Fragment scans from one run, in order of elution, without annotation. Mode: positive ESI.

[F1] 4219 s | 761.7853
184.073 ... 100; 185.077 ... 13; 125.000 ... 2

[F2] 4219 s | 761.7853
184.133 ... 100; 744.041 ... 91; 745.061 ... 87; 727.025 ... 21; 185.119 ... 14
743.219 ... 13; 726.113 ... 12; 701.894 ... 11; 706.043 ... 9; 703.855 ... 8
734.064 ... 7; 620.908 ... 5; 505.437 ... 5; 533.749 ... 4; 504.412 ... 4
565.407 ... 3; 717.261 ... 3; 728.095 ... 3; 686.109 ... 3; 617.901 ... 3
503.451 ... 3; 449.749 ... 3

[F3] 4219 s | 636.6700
300.326 ... 100; 356.389 ... 97; 328.357 ... 21; 338.377 ... 18; 282.316 ... 18
352.393 ... 14; 324.363 ... 12; 618.694 ... 11; 327.345 ... 6; 380.425 ... 5
326.340 ... 5; 296.332 ... 3; 310.348 ... 3; 604.637 ... 3

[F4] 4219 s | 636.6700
618.873 ... 100; 619.853 ... 29; 604.897 ... 16; 357.378 ... 8; 590.954 ... 7
575.916 ... 6; 576.856 ... 6

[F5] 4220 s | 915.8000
915.799 ... 100; 184.073 ... 20; 635.502 ... 7; 601.519 ... 6; 95.085 ... 6
747.552 ... 5; 162.059 ... 4; 154.144 ... 4; 362.123 ... 4; 300.048 ... 4
309.930 ... 4; 850.178 ... 4; 102.041 ... 4; 584.461 ... 4; 217.134 ... 4
471.828 ... 4; 224.258 ... 4; 356.751 ... 4; 112.902 ... 4

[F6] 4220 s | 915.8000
898.170 ... 100; 897.214 ... 57; 899.001 ... 37; 855.901 ... 34; 633.704 ... 27
860.004 ... 25; 635.817 ... 23; 857.094 ... 19; 659.764 ... 19; 661.817 ... 19
858.099 ... 17; 623.795 ... 15; 601.739 ... 12; 884.106 ... 12; 549.781 ... 11
599.733 ... 11; 547.755 ... 10; 880.232 ... 10; 658.683 ... 9; 632.707 ... 9
634.957 ... 9; 602.956 ... 9

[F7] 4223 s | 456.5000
303.282 ... 100; 409.740 ... 22; 367.746 ... 18; 358.681 ... 13; 412.651 ... 12
396.443 ... 11; 368.828 ... 10; 342.394 ... 8; 304.107 ... 8; 439.484 ... 7
400.722 ... 7; 382.978 ... 6; 264.890 ... 5; 282.253 ... 5; 398.160 ... 5
437.465 ... 5; 356.420 ... 4; 410.656 ... 4; 384.368 ... 3; 241.214 ... 3
370.408 ... 2

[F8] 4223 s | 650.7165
633.917 ... 100; 633.099 ... 38; 367.416 ... 6; 153.185 ... 5; 631.842 ... 4
634.587 ... 4

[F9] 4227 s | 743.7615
725.909 ... 100; 708.073 ... 9; 685.861 ... 7; 687.920 ... 6; 561.730 ... 6
351.431 ... 6; 533.741 ... 5; 519.781 ... 5; 698.003 ... 5; 602.775 ... 5
575.749 ... 5; 337.398 ... 5; 673.962 ... 5; 589.792 ... 5; 617.809 ... 5
547.770 ... 4; 473.475 ... 4; 267.280 ... 4; 659.891 ... 4; 683.917 ... 4
309.378 ... 4; 726.714 ... 4

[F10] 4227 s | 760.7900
743.976 ... 100; 184.102 ... 97; 742.989 ... 51; 726.061 ... 11; 725.049 ... 9
704.997 ... 7; 505.275 ... 5; 729.013 ... 5; 686.950 ... 4; 702.937 ... 4
673.209 ... 3; 504.516 ... 3; 717.033 ... 3; 617.846 ... 3; 619.908 ... 3
281.177 ... 2; 282.178 ... 2; 716.207 ... 2; 184.993 ... 2; 524.792 ... 2

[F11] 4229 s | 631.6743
613.835 ... 100; 561.824 ... 14; 477.683 ... 13; 547.828 ... 13; 505.752 ... 12
463.698 ... 11; 491.653 ... 10; 519.809 ... 10; 575.864 ... 8; 573.616 ... 8
533.848 ... 7; 614.783 ... 7; 151.146 ... 6; 295.284 ... 5; 529.800 ... 5
165.201 ... 4; 501.671 ... 3; 543.808 ... 3; 459.726 ... 3; 589.977 ... 2
487.824 ... 2; 585.930 ... 2

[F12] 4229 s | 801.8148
784.018 ... 100; 745.922 ... 95; 545.624 ... 27; 573.624 ... 15; 756.112 ... 12
559.631 ... 11; 184.078 ... 10; 741.900 ... 9; 766.081 ... 8; 785.003 ... 8
581.860 ... 8; 549.623 ... 7; 727.936 ... 4; 660.853 ... 4; 753.961 ... 4
743.897 ... 4; 523.708 ... 4; 517.725 ... 4; 548.499 ... 4; 755.015 ... 4
547.624 ... 4; 770.169 ... 3

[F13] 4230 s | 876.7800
595.663 ... 100; 860.071 ... 97; 606.860 ... 64; 605.788 ... 63; 625.772 ... 61
621.736 ... 42; 577.714 ... 39; 604.764 ... 39; 607.763 ... 36; 538.783 ... 36
537.756 ... 32; 564.787 ... 31; 571.664 ... 29; 599.729 ... 29; 563.759 ... 28
623.833 ... 28; 580.735 ... 27; 576.720 ... 27; 578.735 ... 26; 552.704 ... 25
859.118 ... 24; 551.785 ... 24

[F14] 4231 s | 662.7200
644.908 ... 100; 645.917 ... 82; 564.796 ... 25; 627.898 ... 14; 643.891 ... 13
626.975 ... 10; 606.744 ... 8; 536.824 ... 7; 604.824 ... 7

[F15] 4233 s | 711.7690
580.639 ... 100; 132.138 ... 17; 594.654 ... 11

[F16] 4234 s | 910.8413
876.083 ... 100; 894.081 ... 80; 589.741 ... 44; 611.780 ... 41; 637.806 ... 37
577.723 ... 32; 601.781 ... 26; 893.371 ... 21; 651.767 ... 19; 591.775 ... 18
587.765 ... 16; 641.851 ... 14; 892.247 ... 13; 575.825 ... 10; 625.781 ... 9
615.763 ... 9; 627.771 ... 7; 613.723 ... 7; 537.727 ... 6; 863.996 ... 5
573.756 ... 5; 603.861 ... 5

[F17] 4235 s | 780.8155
763.029 ... 100; 721.648 ... 60; 746.017 ... 60; 763.879 ... 43; 762.130 ... 22
716.065 ... 20; 718.062 ... 20; 722.757 ... 16; 727.974 ... 12; 744.952 ... 11
693.066 ... 11; 656.096 ... 8; 657.019 ... 8; 597.759 ... 8; 710.064 ... 7
689.795 ... 7; 752.947 ... 6; 673.981 ... 5; 734.984 ... 5; 638.523 ... 5
734.155 ... 5; 591.983 ... 5

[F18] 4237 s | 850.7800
551.687 ... 100; 550.693 ... 98; 833.998 ... 42; 605.746 ... 39; 579.705 ... 32
577.723 ... 32; 578.688 ... 30; 549.694 ... 28; 576.698 ... 24; 604.744 ... 24
603.728 ... 7; 575.715 ... 7; 833.020 ... 4; 552.675 ... 2

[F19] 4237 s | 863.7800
846.989 ... 100; 846.090 ... 57; 807.987 ... 51; 592.715 ... 43; 591.717 ... 40
525.621 ... 38; 565.721 ... 36; 577.664 ... 35; 590.725 ... 33; 564.696 ... 33
563.797 ... 32; 566.676 ... 25; 845.302 ... 23; 578.747 ... 22; 589.749 ... 21
549.673 ... 20; 575.674 ... 19; 804.943 ... 18; 576.717 ... 18; 603.820 ... 18
551.714 ... 17; 543.714 ... 17

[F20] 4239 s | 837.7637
819.958 ... 100; 778.954 ... 71; 781.997 ... 66; 549.851 ... 55; 707.133 ... 50
577.825 ... 47; 523.795 ... 44; 537.855 ... 42; 566.752 ... 38; 525.670 ... 31
564.831 ... 30; 565.834 ... 29; 538.805 ... 25; 551.798 ... 24; 552.881 ... 24
820.961 ... 22; 499.804 ... 16; 550.786 ... 15; 481.813 ... 14; 578.880 ... 14
592.805 ... 14; 563.787 ... 13

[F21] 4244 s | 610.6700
592.049 ... 100; 353.684 ... 12; 352.720 ... 9; 593.044 ... 7

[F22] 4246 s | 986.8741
969.303 ... 100; 970.225 ... 61; 968.292 ... 39; 952.310 ... 27; 951.083 ... 20
927.293 ... 18; 926.349 ... 15; 929.181 ... 15; 887.639 ... 10; 930.151 ... 9
902.937 ... 9; 659.760 ... 9; 924.165 ... 9; 730.032 ... 8; 657.879 ... 8
603.824 ... 7; 873.147 ... 7; 970.930 ... 7; 868.082 ... 6; 655.990 ... 6
717.941 ... 6; 941.495 ... 6

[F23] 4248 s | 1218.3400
609.674 ... 100; 608.670 ... 50; 610.677 ... 50; 591.661 ... 2

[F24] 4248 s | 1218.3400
609.954 ... 100; 609.022 ... 56; 610.928 ... 49

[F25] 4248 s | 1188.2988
608.670 ... 100; 580.639 ... 97; 296.331 ... 17; 352.394 ... 12; 590.660 ... 8
324.363 ... 6; 562.629 ... 5; 268.300 ... 3

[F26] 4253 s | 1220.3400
610.676 ... 100; 611.679 ... 68; 609.672 ... 67; 608.670 ... 16; 612.681 ... 15
353.397 ... 3; 297.334 ... 2

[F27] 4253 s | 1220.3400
610.914 ... 100; 609.929 ... 70; 611.884 ... 63; 612.887 ... 19; 608.911 ... 17

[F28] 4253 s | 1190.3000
609.672 ... 100; 581.641 ... 96; 610.677 ... 56; 580.638 ... 47; 582.645 ... 47
608.668 ... 46; 1163.068 ... 4; 296.330 ... 4; 324.361 ... 3; 957.374 ... 2
1159.066 ... 2; 1168.178 ... 2; 1007.468 ... 2; 1052.508 ... 2; 726.455 ... 2

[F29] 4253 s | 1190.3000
609.897 ... 100; 581.851 ... 89; 610.853 ... 54; 608.899 ... 47; 580.829 ... 46
582.834 ... 43; 611.486 ... 2

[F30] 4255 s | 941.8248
924.178 ... 100; 923.163 ... 49; 925.203 ... 41; 886.252 ... 13; 604.831 ... 13
906.355 ... 10; 885.187 ... 9; 907.143 ... 9; 905.322 ... 9; 604.149 ... 8
655.812 ... 8; 643.672 ... 7; 577.651 ... 7; 659.534 ... 7; 883.464 ... 7
669.827 ... 7; 593.855 ... 7; 601.977 ... 6; 896.247 ... 6; 881.984 ... 6
642.862 ... 6; 640.876 ... 6

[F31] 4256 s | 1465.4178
1406.557 ... 100; 833.214 ... 84; 864.146 ... 59; 569.689 ... 52; 1421.812 ... 50
1090.316 ... 48; 609.186 ... 44; 1254.918 ... 42; 880.921 ... 41; 1054.384 ... 38
1446.753 ... 37; 1199.006 ... 32; 878.868 ... 26; 1220.461 ... 19; 1419.806 ... 18
1265.569 ... 17; 1161.424 ... 17; 906.016 ... 14; 334.827 ... 14; 702.931 ... 13
858.183 ... 13; 865.893 ... 13

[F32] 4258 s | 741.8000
610.676 ... 100; 609.673 ... 32; 132.138 ... 14; 608.666 ... 6; 133.141 ... 4

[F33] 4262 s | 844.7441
184.073 ... 100; 608.667 ... 14; 185.077 ... 8; 826.848 ... 3; 124.999 ... 3
370.125 ... 2; 97.102 ... 2

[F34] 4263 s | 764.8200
748.089 ... 100; 730.039 ... 51; 747.077 ... 33; 712.006 ... 12; 608.909 ... 8
690.044 ... 7; 689.235 ... 5; 746.168 ... 3; 708.745 ... 3; 728.852 ... 3
670.563 ... 3; 668.021 ... 2; 704.237 ... 2; 727.714 ... 2

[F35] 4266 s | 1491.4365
1474.386 ... 100; 1434.297 ... 57; 905.824 ... 53; 1447.724 ... 51; 347.264 ... 34
765.979 ... 28; 1475.838 ... 28; 889.864 ... 22; 1433.540 ... 21; 1240.589 ... 19
1460.752 ... 18; 884.137 ... 17; 863.057 ... 17; 629.842 ... 15; 609.953 ... 14
1282.647 ... 13; 931.197 ... 13; 805.106 ... 13; 1158.297 ... 13; 1332.637 ... 12
603.614 ... 10; 998.276 ... 9

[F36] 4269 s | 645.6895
627.871 ... 100; 589.851 ... 13; 421.671 ... 13; 449.659 ... 12; 477.679 ... 12
463.773 ... 11; 561.763 ... 10; 505.742 ... 10; 547.805 ... 10; 533.772 ... 10
519.759 ... 10; 165.206 ... 8; 575.898 ... 8; 309.357 ... 6; 491.752 ... 6
628.811 ... 5; 571.910 ... 5; 587.771 ... 4; 207.247 ... 4; 501.764 ... 3
585.756 ... 3; 543.697 ... 3

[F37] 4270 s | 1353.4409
1335.775 ... 100; 745.986 ... 40; 777.006 ... 38; 1293.801 ... 37; 1336.718 ... 37
1187.469 ... 34; 1344.140 ... 31; 1230.642 ... 26; 1023.347 ... 26; 1322.017 ... 25
954.110 ... 24; 1043.143 ... 23; 1212.428 ... 22; 1005.104 ... 22; 743.035 ... 20
850.699 ... 20; 1137.709 ... 18; 1255.515 ... 18; 792.969 ... 17; 1265.249 ... 17
663.700 ... 16; 989.378 ... 16

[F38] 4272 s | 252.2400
180.233 ... 100; 180.922 ... 13; 113.137 ... 3

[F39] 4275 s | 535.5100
517.774 ... 100; 516.930 ... 31; 237.299 ... 27; 518.731 ... 24

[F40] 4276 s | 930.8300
606.542 ... 100; 649.515 ... 98; 625.515 ... 78; 106.919 ... 76; 630.542 ... 76
95.085 ... 74; 121.102 ... 74; 605.542 ... 73; 631.559 ... 70; 607.548 ... 55
135.118 ... 51; 206.156 ... 48; 627.542 ... 48; 578.878 ... 47; 348.666 ... 45
113.856 ... 45; 286.693 ... 43; 879.282 ... 43; 203.065 ... 43; 122.964 ... 42
132.942 ... 42; 382.120 ... 42

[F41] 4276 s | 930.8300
649.753 ... 100; 625.746 ... 64; 914.110 ... 62; 606.771 ... 28; 605.769 ... 27
913.172 ... 20; 630.758 ... 18; 651.749 ... 15; 629.834 ... 15; 631.870 ... 13
623.819 ... 12; 607.739 ... 12; 677.875 ... 9; 603.843 ... 9; 604.841 ... 9
896.250 ... 8; 627.755 ... 8; 597.746 ... 8; 647.762 ... 8; 675.760 ... 7
628.814 ... 6; 632.826 ... 5

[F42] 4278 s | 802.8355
786.090 ... 100; 787.111 ... 90; 609.976 ... 90; 608.981 ... 26; 769.136 ... 17
758.142 ... 14; 768.092 ... 11; 744.087 ... 11; 770.002 ... 8; 747.968 ... 8
751.104 ... 7; 670.464 ... 5; 184.178 ... 5; 643.894 ... 5; 702.021 ... 5
733.293 ... 5; 690.173 ... 4; 745.152 ... 4; 534.729 ... 4; 549.893 ... 4
750.025 ... 4; 535.876 ... 4

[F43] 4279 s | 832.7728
815.144 ... 100; 816.165 ... 67; 561.676 ... 27; 814.318 ... 22; 323.399 ... 18
355.294 ... 16; 587.754 ... 16; 566.928 ... 16; 773.008 ... 16; 797.147 ... 14
575.840 ... 12; 798.115 ... 11; 510.830 ... 11; 184.165 ... 9; 580.526 ... 8
579.495 ... 7; 786.203 ... 6; 735.119 ... 6; 776.007 ... 6; 817.042 ... 6
559.747 ... 6; 574.803 ... 6

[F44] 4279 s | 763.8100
746.990 ... 100; 746.014 ... 52; 729.074 ... 47; 383.434 ... 36; 535.748 ... 26
563.739 ... 11; 507.772 ... 11; 578.725 ... 10; 745.305 ... 9; 728.089 ... 8
510.736 ... 7; 511.738 ... 6; 705.898 ... 6; 711.067 ... 5; 690.116 ... 5
721.794 ... 5; 747.651 ... 4; 495.657 ... 4; 185.184 ... 3; 451.762 ... 3
650.883 ... 3; 664.053 ... 3

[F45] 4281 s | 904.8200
605.742 ... 100; 604.765 ... 92; 888.064 ... 33; 603.744 ... 27; 887.067 ... 6
870.075 ... 3; 580.802 ... 2; 576.791 ... 2

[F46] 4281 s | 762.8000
184.073 ... 100; 185.077 ... 20; 186.077 ... 6; 510.560 ... 4; 155.118 ... 3
125.000 ... 2

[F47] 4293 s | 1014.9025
997.228 ... 100; 998.064 ... 78; 979.299 ... 44; 885.171 ... 34; 996.308 ... 29
731.101 ... 23; 957.339 ... 22; 920.431 ... 20; 938.233 ... 20; 899.346 ... 18
969.519 ... 17; 985.025 ... 17; 807.958 ... 16; 868.459 ... 15; 954.969 ... 14
956.297 ... 14; 757.229 ... 14; 524.597 ... 13; 520.706 ... 13; 692.875 ... 13
970.471 ... 13; 998.975 ... 12

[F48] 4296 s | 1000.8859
984.410 ... 100; 983.702 ... 45; 990.460 ... 28; 662.114 ... 23; 925.779 ... 20
946.190 ... 19; 757.945 ... 19; 884.372 ... 18; 818.876 ... 18; 549.849 ... 18
985.273 ... 16; 576.836 ... 15; 986.175 ... 15; 957.146 ... 14; 480.762 ... 14
885.198 ... 13; 621.836 ... 12; 744.720 ... 11; 553.969 ... 11; 611.685 ... 11
651.937 ... 10; 629.573 ... 10

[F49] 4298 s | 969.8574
952.208 ... 100; 951.378 ... 43; 953.172 ... 31; 668.826 ... 17; 650.844 ... 15
934.265 ... 12; 649.837 ... 9; 667.841 ... 8; 629.804 ... 5; 669.813 ... 5
912.214 ... 4; 670.817 ... 4; 909.327 ... 4; 914.202 ... 4; 910.102 ... 4
631.743 ... 3; 615.759 ... 3; 933.275 ... 3; 617.716 ... 3; 741.918 ... 3
715.020 ... 3; 924.290 ... 3

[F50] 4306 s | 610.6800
591.981 ... 100; 592.999 ... 10

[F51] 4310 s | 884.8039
184.073 ... 100; 264.270 ... 17; 109.102 ... 11; 866.882 ... 8; 361.402 ... 7
785.549 ... 7; 333.365 ... 7; 677.265 ... 7; 767.597 ... 7; 700.504 ... 6
103.000 ... 6; 195.004 ... 6; 726.685 ... 6; 173.187 ... 5

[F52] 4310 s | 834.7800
184.074 ... 100; 816.887 ... 77; 834.769 ... 76; 566.634 ... 74; 336.847 ... 64
768.627 ... 63; 640.005 ... 59; 356.392 ... 58; 111.146 ... 57; 699.080 ... 55
379.233 ... 52; 369.395 ... 52; 470.282 ... 51; 337.782 ... 51; 505.601 ... 48
316.831 ... 45; 208.074 ... 44; 114.858 ... 43

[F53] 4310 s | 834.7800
818.109 ... 100; 817.119 ... 90; 576.798 ... 75; 535.619 ... 62; 577.766 ... 46
774.982 ... 37; 816.186 ... 32; 561.745 ... 27; 793.109 ... 25; 549.827 ... 23
551.568 ... 22; 281.196 ... 19; 550.845 ... 19; 355.162 ... 19; 589.815 ... 18
575.791 ... 17; 565.752 ... 16; 772.108 ... 14; 538.946 ... 14; 563.672 ... 13
775.707 ... 13; 594.821 ... 13

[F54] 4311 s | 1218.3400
609.673 ... 100; 610.677 ... 50; 608.669 ... 49; 296.331 ... 12; 352.393 ... 11
353.397 ... 10; 297.335 ... 8; 591.663 ... 7; 590.659 ... 4; 592.667 ... 3

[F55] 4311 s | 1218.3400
609.928 ... 100; 608.976 ... 55; 610.886 ... 51; 611.595 ... 2

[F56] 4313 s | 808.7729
791.058 ... 100; 792.017 ... 41; 774.124 ... 25; 773.033 ... 21; 563.753 ... 19
535.749 ... 13; 749.765 ... 12; 753.873 ... 8; 509.743 ... 7; 750.978 ... 6
748.923 ... 5; 625.732 ... 5; 580.827 ... 4; 577.860 ... 4; 507.224 ... 4
454.281 ... 4; 537.761 ... 4; 760.038 ... 4; 779.002 ... 4; 551.929 ... 3
712.034 ... 3; 746.199 ... 3

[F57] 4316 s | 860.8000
184.073 ... 100; 323.331 ... 99; 267.270 ... 59; 250.241 ... 26; 583.746 ... 26
573.410 ... 26; 102.900 ... 23; 114.040 ... 22; 245.744 ... 22; 393.122 ... 21
131.112 ... 21; 90.912 ... 20; 144.897 ... 19; 144.889 ... 19

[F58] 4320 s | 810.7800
793.005 ... 100; 537.714 ... 54; 793.973 ... 42; 754.938 ... 35; 551.723 ... 26
751.940 ... 12; 509.815 ... 8; 523.809 ... 7; 627.829 ... 7; 565.871 ... 7
753.027 ... 6; 751.153 ... 5; 645.915 ... 5; 775.230 ... 4; 642.773 ... 4
753.999 ... 4; 630.953 ... 4; 679.438 ... 3; 538.727 ... 3; 356.759 ... 3
552.691 ... 3; 701.059 ... 3

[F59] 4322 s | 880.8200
579.733 ... 100; 607.731 ... 100; 606.750 ... 75; 578.703 ... 74; 580.740 ... 72
581.734 ... 70; 864.029 ... 30; 552.705 ... 27; 553.708 ... 22; 605.747 ... 20
577.750 ... 20; 551.773 ... 9; 863.113 ... 9; 862.182 ... 5; 635.898 ... 5
634.730 ... 3; 608.672 ... 3; 524.642 ... 2; 525.743 ... 2

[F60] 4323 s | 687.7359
669.953 ... 100; 477.707 ... 14; 519.772 ... 13; 603.901 ... 13; 435.658 ... 12
561.830 ... 12; 449.691 ... 11; 407.658 ... 11; 631.827 ... 10; 491.787 ... 10
421.664 ... 9; 617.969 ... 9; 505.815 ... 9; 547.820 ... 9; 575.859 ... 8
589.916 ... 8; 669.202 ... 7; 533.855 ... 6; 432.437 ... 6; 670.984 ... 5
431.365 ... 5; 613.919 ... 5

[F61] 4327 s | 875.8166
858.221 ... 100; 576.807 ... 40; 857.227 ... 38; 834.000 ... 31; 859.039 ... 31
604.860 ... 20; 603.718 ... 13; 820.145 ... 12; 815.291 ... 11; 577.930 ... 10
602.948 ... 10; 619.924 ... 9; 576.169 ... 9; 844.100 ... 8; 574.823 ... 8
552.823 ... 8; 817.990 ... 8; 816.130 ... 7; 806.006 ... 7; 601.855 ... 7
829.084 ... 7; 812.217 ... 7

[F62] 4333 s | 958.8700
658.826 ... 100; 942.119 ... 93; 941.111 ... 83; 659.801 ... 65; 657.805 ... 34
630.759 ... 34; 632.778 ... 34; 604.741 ... 32; 631.802 ... 31; 605.740 ... 20
603.745 ... 19; 633.783 ... 18; 660.832 ... 13; 924.117 ... 12; 629.756 ... 12
686.828 ... 10; 602.724 ... 9; 923.123 ... 9; 576.703 ... 8; 687.839 ... 8
661.890 ... 7; 577.780 ... 5

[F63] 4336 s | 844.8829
608.901 ... 100; 827.136 ... 52; 828.069 ... 35; 659.864 ... 23; 789.090 ... 12
588.793 ... 11; 184.106 ... 9; 810.082 ... 8; 602.739 ... 5; 562.883 ... 4
610.035 ... 4; 538.793 ... 4; 787.060 ... 4; 809.269 ... 4; 587.903 ... 4
576.905 ... 4; 601.688 ... 3; 590.838 ... 3; 604.884 ... 3; 799.231 ... 3
785.010 ... 3; 788.314 ... 3

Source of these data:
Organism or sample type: Homo sapiens
MS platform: LTQ Orbitrap Velos
Material: primary human airway epithelial cells
Treatment: mock infection
Time: 12 h
Method: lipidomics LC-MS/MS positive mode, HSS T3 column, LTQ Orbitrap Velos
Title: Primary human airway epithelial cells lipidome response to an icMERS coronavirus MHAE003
